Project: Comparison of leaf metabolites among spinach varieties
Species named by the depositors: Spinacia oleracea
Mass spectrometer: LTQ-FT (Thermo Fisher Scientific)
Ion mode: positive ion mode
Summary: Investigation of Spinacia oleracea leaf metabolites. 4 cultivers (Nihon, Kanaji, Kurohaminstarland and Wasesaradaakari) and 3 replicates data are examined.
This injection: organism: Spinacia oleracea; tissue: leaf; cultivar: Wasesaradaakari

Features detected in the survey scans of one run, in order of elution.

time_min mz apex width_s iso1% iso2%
27.22 777.299 3.9e4 24 - -
27.22 777.399 1.7e4 36 - -
27.22 612.208 1.6e4 49 - -
27.25 381.035 2.0e4 57 - -
27.33 187.133 1.7e4 9 - -
27.36 706.726 5.2e4 31 87 -
27.36 1236.070 4.9e4 8 - -
27.36 657.775 4.0e4 10 68 -
27.36 777.198 2.8e4 33 - -
27.36 706.271 2.6e4 18 - -
27.36 1089.510 2.3e4 8 - -
27.36 1254.543 1.9e4 8 - -
27.36 863.219 1.7e4 28 - -
27.36 457.331 1.3e4 18 - -
27.39 637.261 2.3e4 13 75 -
27.43 776.998 3.2e4 29 - -
27.43 706.909 2.6e4 39 - -
27.43 642.972 2.5e4 9 - -
27.43 706.768 7.9e3 16 - -
27.43 361.091 7.2e3 29 - -
27.46 142.097 2.8e4 34 - -
27.46 1009.952 2.6e4 9 - -
27.46 971.247 2.4e4 28 - -
27.46 785.408 1.4e4 29 - -
27.46 537.124 9.6e3 35 - -
27.51 883.834 2.2e4 31 - -
27.51 883.959 2.2e4 21 - -
27.51 785.519 1.9e4 47 123 -
27.55 591.754 4.5e4 8 57 -
27.55 612.267 4.1e4 6 - -
27.55 266.232 3.9e4 11 - -
27.55 706.967 3.6e4 27 - -
27.55 810.433 1.1e4 18 - -
27.58 707.168 5.0e4 37 - -
27.58 971.483 2.7e4 13 - -
27.58 1010.094 1.2e4 29 - -
27.58 610.210 9.6e3 30 - -
27.62 998.923 4.2e4 8 - -
27.62 883.709 2.5e4 28 - -
27.62 883.459 1.9e4 24 - -
